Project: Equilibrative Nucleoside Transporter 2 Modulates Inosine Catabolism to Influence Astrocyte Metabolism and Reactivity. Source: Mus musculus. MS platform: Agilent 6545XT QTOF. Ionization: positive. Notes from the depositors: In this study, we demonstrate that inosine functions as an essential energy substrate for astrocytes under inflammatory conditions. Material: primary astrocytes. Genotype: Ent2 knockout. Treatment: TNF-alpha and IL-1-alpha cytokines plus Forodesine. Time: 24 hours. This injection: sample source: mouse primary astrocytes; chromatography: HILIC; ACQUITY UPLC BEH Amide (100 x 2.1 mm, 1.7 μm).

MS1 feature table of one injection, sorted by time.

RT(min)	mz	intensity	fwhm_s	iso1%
2.10	85.910	5.9e2	22	-
2.10	95.024	3.0e2	4	-
2.11	183.996	1.5e3	6	-
2.11	343.005	7.3e2	5	-
2.11	290.002	7.0e2	5	-
2.11	185.993	4.9e2	4	-
2.11	235.002	3.4e2	4	-
2.12	110.045	7.8e2	6	-
2.12	197.973	5.5e2	4	-
2.12	199.970	5.3e2	5	-
2.12	204.925	4.2e2	4	-
2.12	358.978	4.0e2	4	-
2.12	398.274	3.7e2	3	-
2.12	93.018	3.6e2	4	-
2.12	341.008	3.6e2	4	-
2.13	111.080	8.1e2	4	-
2.13	111.044	6.7e2	19	-
2.13	186.953	5.6e2	4	-
2.13	288.005	5.4e2	5	-
2.13	347.960	3.4e2	3	-
2.13	346.999	3.3e2	3	-
2.13	114.893	2.8e2	2	-
2.14	83.911	1.3e3	23	-
2.14	112.895	8.2e2	12	-
2.14	345.001	6.9e2	6	-
2.14	291.998	5.6e2	4	-
2.14	123.116	5.2e2	20	-
2.14	188.951	4.7e2	4	-
2.14	244.153	3.8e2	5	-
2.14	126.020	3.6e2	3	-
2.14	95.049	3.2e2	8	-
2.15	149.023	1.5e3	13	-
2.15	78.984	5.9e2	10	-
2.15	427.377	5.9e2	19	-
2.15	85.065	5.7e2	19	-
2.15	236.999	4.7e2	5	-
2.15	108.044	4.1e2	6	-
2.15	202.927	3.8e2	3	-
2.15	71.086	3.8e2	4	-
2.15	165.054	3.7e2	12	-
2.15	185.117	3.0e2	3	-
2.15	360.976	2.9e2	2	-
2.16	95.086	1.2e3	20	-
2.16	198.123	7.9e2	3	-
2.16	128.070	6.8e2	21	-
2.16	96.922	6.1e2	13	-
2.16	152.070	6.1e2	3	-
2.16	337.151	5.1e2	4	-
2.16	314.091	4.6e2	4	-
2.16	229.154	4.2e2	3	-
2.16	695.341	3.8e2	5	-
2.16	114.066	1.2e3	12	-
2.16	203.222	9.5e2	3	-
2.16	81.070	9.4e2	20	-
2.16	109.101	6.7e2	20	-
2.16	199.982	4.4e2	5	-
2.17	281.189	1.1e3	7	42
2.17	138.065	8.5e2	4	-
2.17	399.346	7.5e2	20	-
2.17	80.948	6.7e2	12	-
2.17	125.071	6.6e2	25	-
2.17	129.102	5.3e2	19	-
2.17	425.361	5.0e2	18	-
2.17	90.037	3.3e2	4	-
2.17	653.357	2.6e2	4	-
2.18	98.060	1.3e3	7	-
2.18	73.011	8.5e2	5	-
2.18	170.044	6.7e2	6	-
2.18	183.076	6.1e2	5	-
2.18	83.085	4.6e2	14	-
2.18	130.085	3.8e2	19	-
2.18	402.233	3.2e2	4	-
2.19	144.065	1.4e3	5	-
2.19	155.081	1.2e3	6	-
2.19	140.016	1.2e3	4	-
2.19	157.043	7.0e2	6	-
2.19	190.015	7.0e2	7	-
2.19	96.056	5.7e2	8	-
2.19	243.040	5.1e2	6	-
2.19	179.106	4.6e2	7	-
2.19	125.096	4.5e2	12	-
2.19	57.034	4.2e2	6	-
2.19	106.066	3.4e2	9	-
2.20	56.049	1.4e3	6	-
2.20	86.990	1.3e3	5	-
2.20	141.091	5.7e2	20	-
2.20	144.011	5.4e2	6	-
2.20	199.090	5.2e2	9	-
2.20	139.032	4.2e2	4	-
2.20	80.050	4.0e2	16	-
2.20	140.126	3.7e2	18	-
2.20	173.081	3.7e2	9	-
2.20	154.086	3.7e2	13	-
2.21	223.068	1.2e3	5	-
2.21	89.042	7.8e2	7	-
2.21	121.064	3.8e2	12	-
2.21	341.185	3.6e2	3	-
2.21	226.107	3.6e2	7	-
2.21	358.206	3.0e2	3	-
2.21	107.049	1.4e3	6	-
2.21	93.070	1.1e3	11	-
2.21	102.055	7.7e2	6	-
2.21	94.040	6.8e2	16	-
2.21	105.070	4.9e2	7	-
2.21	181.123	4.2e2	19	-
2.21	250.986	3.7e2	7	-
2.21	88.076	3.1e2	8	-
2.22	70.065	1.3e3	10	-
2.22	91.054	9.2e2	13	-
2.22	239.186	8.3e2	9	-
2.22	154.033	5.2e2	6	-
2.22	210.050	3.0e2	4	-
2.23	85.028	1.2e3	11	-
2.23	115.076	1.0e3	20	-
2.23	119.035	1.0e3	13	-
2.23	131.049	9.4e2	6	-
2.23	339.194	7.7e2	8	-
2.23	169.085	7.2e2	15	-
2.23	127.075	5.9e2	17	-
2.23	297.154	5.1e2	7	-
2.23	149.059	4.1e2	4	-
2.23	235.020	3.3e2	3	-
2.23	210.196	3.0e2	12	-
2.23	376.258	2.3e2	2	-
2.24	147.988	1.4e3	4	-
2.24	156.048	8.2e2	7	-
2.24	101.060	7.4e2	21	-
2.24	232.128	6.1e2	8	-
2.24	395.042	5.8e2	8	-
2.24	114.092	3.1e2	4	-
2.25	79.054	1.1e3	9	-
2.25	117.023	9.5e2	4	-
2.25	124.086	4.6e2	40	-
2.25	118.066	4.1e2	8	-
2.25	303.010	4.0e2	4	-
2.25	372.007	3.3e2	2	-
2.25	114.893	3.2e2	6	-
2.26	168.065	1.4e3	5	-
2.26	269.088	1.2e3	12	-
2.26	146.060	8.4e2	8	-
2.26	121.101	6.8e2	21	-
2.26	247.074	6.6e2	6	-
2.26	144.081	5.6e2	6	-
2.26	276.178	4.5e2	16	-
2.26	199.107	3.7e2	3	-
2.26	413.264	3.0e2	4	-
2.26	132.080	1.2e3	7	-
2.26	156.077	6.5e2	5	-
2.26	196.053	5.2e2	4	-
2.26	243.132	4.4e2	7	-
2.26	167.070	4.1e2	10	-
2.26	117.057	3.4e2	3	-
2.26	143.079	3.1e2	3	-
2.27	253.075	1.4e3	4	-
2.27	95.060	1.2e3	6	-
2.27	240.043	1.0e3	4	-
2.27	223.976	8.6e2	20	-
2.27	205.097	7.7e2	6	-
2.27	227.095	4.8e2	6	-
2.27	225.080	3.4e2	3	-
2.27	257.067	2.8e2	5	-
2.28	96.080	7.8e2	45	-
2.28	383.183	3.6e2	6	-
2.28	94.065	3.3e2	10	-
2.28	87.044	3.0e2	4	-
2.29	75.055	7.2e2	4	-
2.29	251.982	4.7e2	18	-
2.30	195.138	4.1e2	17	-
2.30	421.328	3.6e2	16	-
2.30	242.126	1.2e3	12	-
2.30	183.102	4.9e2	19	-
2.30	226.106	2.9e2	4	-
2.30	327.141	2.8e2	5	-
2.31	136.075	5.4e2	5	-
2.31	447.343	2.4e2	4	-
2.32	99.044	8.8e2	12	-
2.32	182.080	6.5e2	19	-
2.32	103.039	6.1e2	13	-
2.32	82.998	5.6e2	27	-
2.32	253.128	5.1e2	6	-
2.33	139.075	8.4e2	17	-
2.33	167.107	8.0e2	21	-
2.33	123.055	7.1e2	21	-
2.33	309.042	6.7e2	13	-
2.33	215.137	4.5e2	6	-
2.33	119.087	4.0e2	20	-
2.33	180.102	3.7e2	18	-
2.33	391.283	3.4e2	17	-
2.33	393.285	3.2e2	12	-
2.33	211.133	3.0e2	13	-
2.34	83.060	1.5e3	45	-
2.34	326.091	7.6e2	11	-
2.34	55.054	7.0e2	22	-
2.34	162.021	4.5e2	2	-
2.34	155.107	4.3e2	11	-
2.35	355.117	1.3e3	10	-
2.35	126.001	7.0e2	5	-
2.35	202.179	6.1e2	46	-
2.35	155.081	4.5e2	2	-
2.35	173.092	3.3e2	4	-
